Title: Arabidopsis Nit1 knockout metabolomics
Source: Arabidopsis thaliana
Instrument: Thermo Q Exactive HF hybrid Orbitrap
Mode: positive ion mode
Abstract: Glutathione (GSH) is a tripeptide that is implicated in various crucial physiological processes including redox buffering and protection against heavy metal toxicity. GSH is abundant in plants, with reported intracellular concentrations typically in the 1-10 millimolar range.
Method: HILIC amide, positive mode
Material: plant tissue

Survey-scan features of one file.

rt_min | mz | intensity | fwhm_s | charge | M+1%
8.49 | 151.102 | 1.6e6 | 3 | - | -
8.50 | 171.077 | 6.3e6 | 4 | - | -
8.50 | 293.146 | 5.2e6 | 4 | - | -
8.50 | 256.977 | 2.6e6 | 3 | - | -
8.50 | 146.588 | 2.5e6 | 3 | - | -
8.50 | 259.251 | 2.4e6 | 3 | - | -
8.50 | 147.567 | 2.4e6 | 2 | - | -
8.50 | 129.066 | 2.1e6 | 7 | - | -
8.50 | 169.059 | 3.8e6 | 5 | - | -
8.50 | 258.136 | 3.0e6 | 5 | - | -
8.50 | 144.921 | 2.2e6 | 6 | - | -
8.50 | 261.118 | 2.2e6 | 5 | - | -
8.51 | 258.085 | 3.6e6 | 4 | - | -
8.51 | 147.569 | 1.8e6 | 4 | - | -
8.52 | 258.183 | 2.3e6 | 6 | - | -
8.52 | 485.162 | 1.4e6 | 2 | - | -
8.52 | 280.139 | 1.2e6 | 2 | - | -
8.52 | 280.636 | 1.1e6 | 2 | - | -
8.52 | 356.119 | 2.2e6 | 3 | - | -
8.52 | 177.040 | 1.9e6 | 2 | - | -
8.53 | 344.092 | 7.3e6 | 5 | 1 | 13
8.53 | 102.055 | 3.0e6 | 5 | - | -
8.55 | 117.030 | 3.4e6 | 3 | - | -
8.55 | 212.176 | 2.7e6 | 3 | - | -
8.55 | 230.187 | 1.2e6 | 3 | - | -
8.56 | 323.131 | 4.5e6 | 4 | - | -
8.56 | 353.117 | 1.7e6 | 3 | - | -
8.56 | 278.117 | 1.6e6 | 3 | - | -
8.56 | 258.218 | 1.6e6 | 3 | - | -
8.56 | 178.059 | 1.5e6 | 3 | - | -
8.56 | 107.047 | 1.2e6 | 3 | - | -
8.56 | 125.000 | 1.1e6 | 3 | - | -
8.56 | 266.124 | 3.3e6 | 5 | - | -
8.56 | 256.130 | 2.2e6 | 4 | - | -
8.56 | 147.569 | 1.0e6 | 3 | - | -
8.56 | 261.109 | 8.5e5 | 3 | - | -
8.57 | 199.044 | 5.9e6 | 5 | - | -
8.57 | 244.130 | 2.7e6 | 3 | - | -
8.57 | 118.086 | 2.5e6 | 18 | - | -
8.57 | 133.061 | 2.5e6 | 2 | - | -
8.57 | 457.113 | 1.8e6 | 3 | - | -
8.57 | 346.125 | 1.6e6 | 3 | - | -
8.58 | 216.098 | 9.5e5 | 4 | - | -
8.58 | 83.061 | 1.1e6 | 4 | - | -
8.58 | 328.126 | 8.5e5 | 3 | - | -
8.59 | 198.089 | 3.6e6 | 8 | - | -
8.59 | 215.018 | 3.6e6 | 4 | - | -
8.59 | 288.142 | 3.4e6 | 3 | - | -
8.59 | 265.103 | 3.0e6 | 4 | - | -
8.59 | 375.099 | 2.7e6 | 4 | - | -
8.59 | 286.213 | 1.7e6 | 2 | - | -
8.59 | 230.114 | 1.6e6 | 3 | - | -
8.59 | 142.098 | 1.4e6 | 6 | - | -
8.59 | 147.108 | 1.2e6 | 2 | - | -
8.59 | 235.093 | 1.1e6 | 4 | - | -
8.59 | 293.135 | 9.2e5 | 2 | - | -
8.60 | 231.146 | 5.5e6 | 3 | - | -
8.60 | 439.132 | 2.0e6 | 3 | - | -
8.60 | 242.187 | 1.4e6 | 2 | - | -
8.61 | 309.116 | 3.8e6 | 3 | - | -
8.61 | 157.061 | 1.6e6 | 5 | - | -
8.62 | 132.640 | 1.1e6 | 2 | - | -
8.62 | 133.484 | 1.1e6 | 4 | - | -
8.62 | 175.119 | 8.8e5 | 2 | - | -
8.63 | 70.029 | 5.1e6 | 4 | - | -
8.63 | 98.024 | 3.6e6 | 3 | - | -
8.63 | 171.017 | 3.5e6 | 5 | - | -
8.63 | 134.956 | 1.9e6 | 4 | - | -
8.63 | 131.205 | 1.8e6 | 4 | - | -
8.63 | 99.008 | 9.4e5 | 2 | - | -
8.64 | 232.120 | 1.3e6 | 6 | - | -
8.64 | 360.140 | 1.1e6 | 3 | - | -
8.64 | 131.207 | 1.1e6 | 3 | - | -
8.65 | 150.076 | 5.6e6 | 6 | - | -
8.65 | 499.136 | 3.4e6 | 3 | - | -
8.65 | 421.103 | 1.3e6 | 2 | - | -
8.65 | 250.075 | 1.3e6 | 4 | - | -
8.65 | 144.066 | 8.9e5 | 5 | - | -
8.66 | 385.129 | 4.8e6 | 3 | 1 | 21
8.66 | 365.106 | 1.6e6 | 6 | - | -
8.66 | 85.029 | 1.5e6 | 3 | - | -
8.66 | 475.177 | 1.5e6 | 4 | - | -
8.66 | 145.883 | 1.2e6 | 3 | - | -
8.66 | 240.090 | 1.2e6 | 2 | - | -
8.67 | 124.040 | 5.9e6 | 1 | - | -
8.67 | 133.069 | 5.5e6 | 6 | - | -
8.67 | 87.063 | 1.9e6 | 3 | - | -
8.67 | 163.071 | 1.6e6 | 3 | - | -
8.67 | 150.073 | 1.4e6 | 2 | - | -
8.67 | 153.092 | 1.4e6 | 2 | - | -
8.67 | 131.047 | 1.2e6 | 3 | - | -
8.67 | 268.085 | 1.2e6 | 3 | - | -
8.67 | 86.057 | 8.5e5 | 2 | - | -
8.67 | 149.058 | 5.0e6 | 3 | - | -
8.67 | 131.034 | 2.9e6 | 3 | - | -
8.67 | 148.557 | 2.4e6 | 2 | - | -
8.67 | 147.567 | 2.4e6 | 3 | - | -
8.67 | 279.101 | 1.6e6 | 2 | - | -
8.67 | 105.074 | 1.4e6 | 3 | - | -
8.67 | 280.114 | 1.2e6 | 3 | - | -
8.67 | 425.204 | 1.2e6 | 4 | - | -
8.67 | 352.118 | 1.1e6 | 2 | - | -
8.67 | 361.184 | 8.5e5 | 2 | - | -
8.68 | 180.087 | 3.9e6 | 8 | - | -
8.68 | 218.114 | 3.3e6 | 3 | - | -
8.68 | 171.076 | 2.6e6 | 2 | - | -
8.68 | 145.885 | 1.6e6 | 2 | - | -
8.68 | 150.285 | 1.6e6 | 2 | - | -
8.68 | 264.108 | 1.2e6 | 3 | - | -
8.69 | 228.171 | 3.8e6 | 3 | - | -
8.69 | 220.082 | 4.5e6 | 2 | - | -
8.69 | 116.071 | 4.0e6 | 2 | - | -
8.69 | 368.734 | 1.7e6 | 4 | 2 | 48
8.70 | 172.145 | 2.3e6 | 2 | - | -
8.70 | 201.160 | 1.3e6 | 3 | - | -
8.70 | 217.130 | 1.0e6 | 2 | - | -
8.71 | 115.087 | 2.7e6 | 4 | - | -
8.71 | 114.055 | 1.8e6 | 4 | - | -
8.71 | 177.100 | 4.7e6 | 4 | - | -
8.71 | 70.065 | 3.1e6 | 4 | - | -
8.71 | 133.097 | 1.8e6 | 4 | - | -
8.71 | 142.098 | 1.2e6 | 4 | - | -
8.71 | 130.098 | 1.2e6 | 4 | - | -
8.71 | 160.074 | 1.2e6 | 4 | - | -
8.71 | 185.165 | 1.1e6 | 2 | - | -
8.73 | 280.085 | 4.8e6 | 3 | 1 | 13
8.73 | 232.202 | 3.2e6 | 3 | 1 | 16
8.73 | 373.181 | 1.8e6 | 3 | - | -
8.73 | 280.144 | 4.3e6 | 3 | 2 | 20
8.73 | 321.177 | 3.2e6 | 4 | - | -
8.73 | 288.203 | 1.9e6 | 3 | - | -
8.73 | 118.065 | 1.7e6 | 6 | - | -
8.73 | 261.156 | 1.3e6 | 3 | - | -
8.73 | 247.177 | 1.2e6 | 4 | - | -
8.73 | 218.066 | 1.1e6 | 4 | - | -
8.73 | 158.093 | 1.0e6 | 4 | - | -
8.73 | 441.156 | 9.7e5 | 3 | - | -
8.74 | 90.055 | 1.4e6 | 11 | - | -
8.74 | 215.151 | 1.3e6 | 2 | - | -
8.74 | 176.145 | 1.0e6 | 4 | - | -
8.74 | 176.115 | 8.8e5 | 2 | - | -
8.75 | 171.149 | 6.0e6 | 3 | 1 | 9
8.75 | 189.173 | 2.2e6 | 3 | - | -
8.75 | 74.097 | 2.2e6 | 19 | - | -
8.75 | 275.172 | 1.4e6 | 3 | - | -
8.75 | 456.163 | 1.3e6 | 3 | 1 | 14
8.75 | 72.081 | 1.1e6 | 6 | - | -
8.75 | 250.092 | 8.1e5 | 5 | - | -
8.75 | 164.092 | 6.9e6 | 4 | 1 | 7
8.75 | 291.130 | 6.2e6 | 3 | 1 | 10
8.75 | 301.170 | 3.9e6 | 3 | 1 | 12
8.75 | 282.119 | 3.7e6 | 8 | 1 | 11
8.75 | 202.167 | 3.3e6 | 2 | 1 | 10
8.75 | 360.151 | 2.7e6 | 9 | 1 | 11
8.75 | 391.159 | 2.2e6 | 2 | - | -
8.75 | 431.120 | 2.2e6 | 3 | 1 | 7
8.75 | 244.202 | 1.9e6 | 3 | - | -
8.75 | 238.045 | 1.6e6 | 3 | - | -
8.75 | 277.140 | 1.5e6 | 3 | 1 | 10
8.75 | 315.101 | 1.3e6 | 3 | - | -
8.75 | 175.119 | 1.2e6 | 5 | - | -
8.75 | 129.066 | 1.0e6 | 9 | - | -
8.75 | 254.019 | 9.1e5 | 3 | - | -
8.76 | 198.053 | 8.1e5 | 3 | - | -
8.77 | 279.169 | 2.0e6 | 2 | 2 | 21
8.77 | 425.117 | 1.4e6 | 3 | - | -
8.77 | 198.097 | 8.3e5 | 6 | - | -
8.77 | 88.076 | 5.1e6 | 13 | 1 | 6
8.77 | 309.130 | 3.1e6 | 3 | 1 | 12
8.77 | 277.187 | 2.7e6 | 3 | 1 | 20
8.77 | 252.108 | 2.0e6 | 3 | - | -
8.77 | 124.087 | 1.2e6 | 3 | - | -
8.77 | 234.098 | 8.4e5 | 3 | - | -
8.78 | 221.114 | 3.5e6 | 2 | - | -
8.78 | 141.001 | 1.8e6 | 7 | - | -
8.78 | 280.103 | 1.3e6 | 2 | - | -
8.79 | 246.061 | 1.1e6 | 5 | - | -
8.80 | 476.308 | 9.7e5 | 2 | - | -
8.81 | 130.716 | 3.9e6 | 3 | - | -
8.82 | 524.522 | 7.0e6 | 6 | - | -
8.82 | 615.242 | 3.8e6 | 2 | - | -
8.82 | 73.064 | 1.5e6 | 4 | - | -
8.82 | 153.111 | 1.4e6 | 2 | - | -
8.82 | 188.186 | 1.4e6 | 2 | - | -
8.82 | 178.036 | 7.0e6 | 3 | - | -
8.82 | 97.076 | 6.1e6 | 6 | - | -
8.82 | 132.983 | 4.9e6 | 5 | - | -
8.82 | 297.228 | 4.5e6 | 3 | - | -
8.82 | 524.508 | 3.3e6 | 6 | - | -
8.82 | 115.100 | 3.3e6 | 4 | - | -
8.82 | 524.535 | 2.9e6 | 6 | - | -
8.82 | 248.208 | 1.9e6 | 2 | - | -
8.83 | 129.314 | 5.0e6 | 5 | 1 | 12
8.83 | 577.469 | 1.5e6 | 2 | - | -
8.83 | 132.400 | 8.4e5 | 6 | - | -
8.84 | 129.315 | 4.8e6 | 5 | 1 | 13
8.85 | 173.021 | 1.6e6 | 5 | - | -
8.85 | 433.265 | 1.5e6 | 2 | - | -
8.86 | 131.140 | 4.7e6 | 3 | - | -
8.86 | 162.076 | 2.9e6 | 7 | - | -
8.86 | 98.984 | 1.1e6 | 2 | - | -
8.86 | 129.877 | 9.8e5 | 7 | - | -
8.86 | 333.273 | 4.6e6 | 3 | 1 | 19
8.86 | 114.105 | 2.7e6 | 5 | - | -
8.86 | 131.149 | 1.7e6 | 5 | - | -
8.88 | 131.101 | 6.1e6 | 7 | - | -
8.88 | 131.542 | 3.3e6 | 5 | - | -
8.88 | 299.225 | 1.2e6 | 6 | - | -
8.89 | 261.251 | 3.5e6 | 6 | - | -
8.89 | 180.087 | 2.6e6 | 6 | - | -
8.89 | 132.984 | 1.8e6 | 2 | - | -
8.89 | 202.126 | 1.3e6 | 14 | - | -
8.90 | 131.125 | 7.1e6 | 2 | - | -
8.90 | 348.071 | 4.2e6 | 4 | 1 | 13
8.90 | 147.067 | 1.1e6 | 14 | - | -
8.91 | 100.076 | 7.3e6 | 3 | - | -
8.91 | 130.719 | 1.0e6 | 2 | - | -
8.91 | 151.626 | 1.3e6 | 4 | - | -
8.91 | 146.165 | 1.1e6 | 4 | - | -
8.91 | 120.066 | 8.7e5 | 7 | - | -
8.92 | 161.140 | 3.8e6 | 3 | - | -
8.92 | 301.115 | 2.4e6 | 2 | - | -
8.92 | 244.202 | 1.4e6 | 2 | - | -
8.92 | 287.135 | 1.0e6 | 7 | - | -
8.92 | 204.148 | 1.0e6 | 8 | - | -
8.93 | 100.076 | 7.3e6 | 6 | - | -
8.94 | 471.104 | 6.5e6 | 2 | 1 | 22
8.94 | 277.187 | 1.0e6 | 3 | - | -
8.95 | 219.098 | 7.3e6 | 3 | 1 | 8
8.95 | 170.093 | 5.0e6 | 6 | - | -
8.95 | 133.061 | 3.8e6 | 7 | - | -
8.95 | 289.151 | 3.5e6 | 4 | 1 | 15
8.95 | 337.124 | 3.1e6 | 3 | 1 | 14
8.95 | 118.086 | 2.3e6 | 7 | - | -
8.95 | 330.073 | 2.2e6 | 5 | - | -
8.95 | 615.176 | 2.1e6 | 2 | 1 | 27
8.95 | 77.021 | 1.2e6 | 3 | - | -
8.95 | 346.048 | 8.9e5 | 5 | - | -
8.95 | 252.108 | 8.4e5 | 6 | - | -
8.95 | 141.001 | 2.1e6 | 14 | - | -
8.95 | 286.114 | 1.8e6 | 3 | - | -
8.95 | 176.103 | 1.1e6 | 7 | - | -
8.97 | 174.160 | 6.4e6 | 4 | 1 | 10
8.98 | 251.070 | 3.0e6 | 3 | 1 | 8
8.98 | 288.229 | 1.0e6 | 3 | - | -
8.98 | 118.065 | 1.8e6 | 10 | 1 | 11
8.98 | 189.173 | 8.5e5 | 7 | - | -
8.99 | 219.171 | 6.2e6 | 4 | 1 | 12
8.99 | 205.082 | 5.1e6 | 6 | 1 | 8
8.99 | 231.098 | 4.4e6 | 3 | 1 | 9
8.99 | 258.110 | 3.4e6 | 9 | - | -
8.99 | 118.086 | 2.5e6 | 3 | - | -
8.99 | 325.044 | 1.8e6 | 3 | 1 | 5
8.99 | 353.156 | 1.6e6 | 6 | 1 | 16
8.99 | 76.039 | 1.2e6 | 13 | - | -
8.99 | 102.128 | 9.1e5 | 15 | - | -
9.00 | 88.076 | 4.9e6 | 3 | - | -
9.00 | 291.119 | 4.8e6 | 5 | 1 | 12
9.00 | 258.145 | 3.8e6 | 4 | 1 | 15
9.00 | 84.045 | 2.6e6 | 2 | 1 | 4
9.00 | 273.109 | 1.7e6 | 5 | - | -
9.00 | 256.130 | 1.4e6 | 7 | 1 | 8
9.00 | 746.237 | 1.3e6 | 2 | 1 | 30
9.00 | 287.183 | 1.2e6 | 4 | - | -
9.00 | 238.092 | 8.1e5 | 5 | - | -
9.01 | 199.132 | 3.3e6 | 4 | 2 | 21
9.01 | 266.075 | 1.7e6 | 3 | 1 | 11
9.01 | 61.022 | 1.2e6 | 3 | - | -
9.01 | 245.090 | 1.1e6 | 3 | - | -
9.01 | 282.049 | 8.2e5 | 3 | - | -
9.02 | 188.151 | 7.5e6 | 3 | 1 | 7
9.02 | 106.050 | 2.3e6 | 5 | - | -
9.03 | 206.152 | 5.3e6 | 4 | 2 | 25
9.03 | 170.058 | 3.1e6 | 6 | - | -
9.04 | 187.072 | 4.4e6 | 2 | - | -
9.04 | 166.071 | 1.1e6 | 3 | - | -
9.04 | 232.120 | 1.3e6 | 15 | - | -
9.04 | 247.177 | 1.1e6 | 3 | - | -
9.05 | 100.076 | 7.2e6 | 8 | - | -
9.05 | 353.124 | 3.0e6 | 3 | 1 | 12
9.05 | 206.055 | 1.9e6 | 3 | - | -
9.05 | 88.039 | 1.5e6 | 2 | - | -
9.05 | 222.029 | 1.2e6 | 3 | - | -
9.06 | 492.196 | 2.4e6 | 3 | 1 | 18
9.06 | 339.109 | 1.8e6 | 3 | - | -
9.06 | 104.107 | 1.3e6 | 4 | - | -
9.06 | 550.206 | 9.2e5 | 2 | - | -
9.07 | 321.130 | 3.8e6 | 2 | 1 | 16
9.07 | 304.151 | 2.4e6 | 3 | - | -
9.07 | 91.783 | 1.5e6 | 3 | - | -
9.07 | 262.051 | 9.2e5 | 2 | - | -
9.07 | 185.071 | 3.5e6 | 5 | - | -
9.07 | 119.053 | 2.2e6 | 3 | - | -
9.07 | 135.042 | 9.3e5 | 2 | - | -
9.08 | 91.058 | 3.6e6 | 2 | - | -
9.08 | 136.057 | 1.9e6 | 2 | - | -
9.08 | 181.061 | 1.5e6 | 8 | - | -
9.08 | 187.162 | 1.4e6 | 5 | - | -
9.08 | 76.039 | 1.1e6 | 19 | - | -
9.09 | 74.024 | 5.5e6 | 4 | - | -
9.09 | 296.161 | 1.6e6 | 1 | - | -
9.09 | 289.224 | 1.5e6 | 2 | - | -
9.09 | 78.547 | 1.2e6 | 2 | - | -
9.09 | 184.760 | 1.1e6 | 3 | - | -
9.09 | 183.391 | 1.1e6 | 2 | - | -
9.09 | 72.081 | 5.9e6 | 3 | - | -
9.09 | 125.000 | 3.5e6 | 5 | - | -
9.09 | 97.076 | 1.2e6 | 2 | - | -
9.09 | 258.145 | 1.0e6 | 3 | - | -
9.09 | 181.058 | 8.1e5 | 5 | - | -
9.09 | 305.146 | 8.1e5 | 3 | - | -
9.10 | 369.250 | 6.9e6 | 3 | 1 | 18
9.10 | 60.056 | 2.0e6 | 3 | - | -
9.10 | 86.097 | 1.6e6 | 7 | - | -
9.10 | 66.068 | 1.6e6 | 2 | - | -
9.10 | 129.314 | 1.3e6 | 2 | - | -
9.10 | 132.984 | 1.1e6 | 3 | - | -
9.10 | 184.764 | 1.0e6 | 5 | - | -
9.11 | 323.109 | 1.8e6 | 4 | - | -
9.11 | 359.229 | 1.6e6 | 2 | - | -
9.11 | 187.165 | 9.2e5 | 4 | - | -
9.12 | 273.108 | 4.4e6 | 4 | 1 | 11
9.12 | 172.121 | 3.7e6 | 2 | 2 | 22
9.12 | 261.054 | 3.7e6 | 2 | 1 | 7
9.12 | 77.281 | 3.1e6 | 4 | - | -
9.12 | 343.234 | 3.0e6 | 2 | - | -
9.12 | 142.027 | 2.7e6 | 7 | - | -
9.12 | 77.282 | 2.0e6 | 4 | - | -
9.12 | 163.071 | 1.7e6 | 2 | - | -
9.12 | 222.061 | 1.1e6 | 2 | - | -
9.12 | 225.087 | 8.7e5 | 2 | - | -
9.13 | 300.120 | 7.2e6 | 3 | 1 | 18
9.13 | 205.082 | 2.2e6 | 4 | - | -
9.13 | 174.160 | 1.1e6 | 3 | - | -
9.13 | 358.211 | 1.1e6 | 2 | - | -
9.14 | 176.141 | 9.7e5 | 2 | - | -
9.15 | 277.103 | 7.0e6 | 10 | 1 | 13
9.15 | 220.082 | 5.3e6 | 9 | - | -
9.15 | 130.086 | 4.6e6 | 2 | - | -
9.15 | 342.140 | 2.2e6 | 3 | - | -
9.15 | 190.132 | 1.8e6 | 2 | - | -
9.15 | 360.151 | 1.8e6 | 4 | - | -
9.15 | 258.156 | 1.7e6 | 3 | - | -
9.15 | 270.101 | 1.5e6 | 2 | - | -
9.15 | 219.098 | 1.4e6 | 10 | - | -
9.15 | 372.201 | 1.2e6 | 2 | - | -
9.15 | 188.151 | 1.2e6 | 2 | - | -
9.15 | 279.065 | 8.4e5 | 3 | - | -
9.15 | 252.108 | 3.4e6 | 3 | 1 | 9
9.15 | 282.119 | 9.4e5 | 12 | - | -
9.16 | 128.071 | 4.3e6 | 2 | - | -
9.17 | 321.130 | 7.1e6 | 2 | 1 | 12
9.17 | 130.086 | 7.0e6 | 2 | 1 | 7
9.17 | 344.135 | 9.0e5 | 3 | - | -
9.17 | 192.378 | 8.6e5 | 3 | - | -
9.17 | 186.020 | 8.6e5 | 2 | - | -
9.17 | 100.076 | 6.7e6 | 3 | - | -
9.17 | 296.118 | 5.2e6 | 11 | - | -
9.17 | 190.157 | 4.0e6 | 3 | - | -
9.17 | 276.119 | 2.5e6 | 3 | - | -
9.17 | 84.081 | 2.3e6 | 3 | - | -
9.17 | 233.161 | 1.6e6 | 3 | - | -
9.17 | 266.088 | 9.1e5 | 7 | - | -
9.18 | 238.092 | 4.0e6 | 9 | - | -
9.18 | 180.088 | 1.4e6 | 3 | - | -
9.19 | 118.065 | 1.9e6 | 13 | - | -
9.19 | 124.096 | 1.6e6 | 2 | - | -
9.20 | 395.130 | 1.0e6 | 4 | - | -
9.20 | 244.166 | 1.1e6 | 3 | - | -
9.20 | 297.118 | 9.9e5 | 9 | - | -
9.20 | 417.161 | 9.3e5 | 3 | - | -
9.22 | 256.085 | 5.3e6 | 3 | 1 | 9
9.22 | 434.187 | 2.8e6 | 3 | 1 | 19
9.22 | 550.198 | 8.3e5 | 3 | - | -
9.22 | 259.093 | 3.7e6 | 10 | - | -
9.22 | 177.087 | 2.2e6 | 5 | - | -
9.22 | 184.064 | 1.8e6 | 7 | - | -
9.22 | 439.143 | 1.1e6 | 3 | 1 | 18
9.22 | 173.140 | 9.6e5 | 3 | - | -
9.22 | 231.098 | 8.9e5 | 8 | - | -
9.23 | 492.193 | 1.2e6 | 3 | - | -
9.24 | 260.172 | 1.9e6 | 3 | - | -
9.25 | 100.076 | 7.3e6 | 9 | - | -
9.26 | 61.040 | 1.6e6 | 33 | - | -
9.27 | 88.076 | 4.7e6 | 5 | 1 | 6
9.27 | 275.135 | 4.4e6 | 3 | 1 | 14
9.27 | 293.098 | 3.7e6 | 11 | 1 | 10
9.27 | 118.086 | 3.5e6 | 18 | 1 | 5
9.27 | 133.061 | 2.8e6 | 5 | - | -
9.27 | 247.140 | 1.6e6 | 4 | - | -
9.27 | 184.083 | 1.4e6 | 3 | - | -
9.27 | 235.093 | 1.3e6 | 5 | - | -
9.27 | 90.055 | 9.1e5 | 9 | - | -
9.27 | 263.088 | 3.1e6 | 11 | 1 | 11
9.28 | 89.107 | 6.3e6 | 3 | - | -
9.28 | 204.087 | 3.8e6 | 3 | 1 | 8
9.28 | 263.172 | 3.4e6 | 5 | 1 | 9
9.28 | 338.156 | 2.2e6 | 4 | - | -
9.28 | 305.146 | 1.2e6 | 5 | 1 | 8
9.28 | 431.262 | 9.3e5 | 2 | - | -
